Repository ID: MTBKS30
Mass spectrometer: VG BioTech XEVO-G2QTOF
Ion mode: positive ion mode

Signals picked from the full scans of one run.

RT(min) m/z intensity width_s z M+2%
5.48 509.181 4.3e2 6 - -
5.48 492.173 9.6e1 5 - -
5.49 527.192 1.1e3 6 - -
5.49 481.185 2.2e2 5 1 -
5.50 509.187 3.1e2 7 - -
5.53 491.162 5.8e1 5 - -
5.54 481.207 7.3e1 5 - -
5.56 463.177 5.7e1 5 - -
5.57 509.170 1.1e2 3 - -
5.61 493.190 2.1e2 2 - -
5.62 674.228 9.5e2 3 - -
5.62 656.210 2.2e2 2 - -
5.62 494.191 1.3e2 1 - -
5.62 475.181 9.4e1 4 - -
5.62 656.225 2.0e2 2 - -
5.62 476.193 2.6e1 2 - -
5.63 164.036 1.8e2 2 - -
5.63 494.176 7.4e1 1 - -
5.63 675.220 3.6e2 4 - -
5.72 636.325 2.1e2 2 - -
5.84 483.201 1.7e3 8 - -
5.84 609.166 5.7e2 10 - -
5.84 484.214 2.7e2 7 - -
5.84 465.185 1.8e2 4 - -
5.85 610.153 9.7e1 6 - -
5.86 493.184 2.0e2 4 - -
5.87 511.197 2.0e2 4 - -
5.89 485.206 8.8e1 7 - -
5.89 465.175 6.2e1 5 - -
5.89 512.213 5.2e1 5 - -
5.89 591.154 4.3e1 5 - -
5.90 483.214 3.9e2 4 - -
5.90 609.173 3.3e2 4 - -
6.03 491.174 9.5e1 2 - -
6.22 676.233 2.6e2 1 - -
6.23 164.040 3.0e2 1 - -
6.24 677.238 8.8e1 1 - -
6.24 674.229 2.2e3 4 - -
6.24 493.189 5.3e2 2 - -
6.24 494.198 1.1e2 1 - -
6.24 122.023 6.7e1 3 - -
6.24 122.034 6.3e1 1 - -
6.25 633.209 8.4e1 1 - -
6.25 130.050 2.1e1 1 - -
6.25 676.221 3.1e2 2 - -
6.25 511.198 7.2e2 3 1 -
6.25 675.232 6.9e2 4 - -
6.25 164.041 2.2e2 2 - -
6.25 476.196 5.7e1 1 - -
6.26 493.177 2.8e2 3 - -
6.26 628.219 6.8e1 2 - -
6.43 674.233 8.3e1 1 - -
6.43 483.199 4.6e1 2 - -
6.44 493.180 7.5e1 2 - -
6.59 131.085 3.6e1 4 - -
6.61 493.190 4.1e2 5 1 -
6.61 475.178 1.3e2 3 - -
6.61 145.062 6.0e1 4 - -
6.62 187.076 1.0e2 4 - -
6.62 155.088 5.5e1 5 - -
7.69 171.080 9.9e1 3 - -
7.70 494.188 3.0e2 4 - -
7.71 511.196 1.4e3 4 - -
7.72 493.185 9.5e2 4 - -
7.73 512.202 4.9e2 4 1 -
7.73 143.085 6.6e1 1 - -
7.73 209.098 2.9e1 3 - -
7.74 493.179 5.0e2 1 - -
7.74 475.182 8.6e1 2 - -
7.74 253.087 4.5e1 1 - -
7.76 494.197 7.1e1 1 - -
10.90 97.104 2.5e1 5 - -
10.92 95.085 4.4e1 5 - -
11.09 124.118 3.6e1 7 - -
11.10 224.160 1.6e2 8 - -
11.13 141.954 3.7e1 6 - -
11.14 124.109 1.4e2 4 - -
11.15 224.164 3.2e2 18 - -
11.25 141.958 8.2e1 9 - -
11.28 224.170 2.1e2 4 - -
11.32 124.113 1.3e2 5 - -
11.36 97.965 3.8e1 7 - -
11.39 607.294 1.1e3 2 1 15
11.44 224.164 2.3e2 2 1 -
11.63 141.955 1.2e2 6 - -
11.68 124.104 3.9e1 5 - -
11.70 224.163 2.3e2 4 - -
11.71 141.955 1.3e2 4 - -
11.71 141.960 1.2e2 6 - -
12.60 124.110 1.7e2 2 - -
12.61 141.957 1.8e2 8 - -
12.61 224.163 9.7e1 4 - -
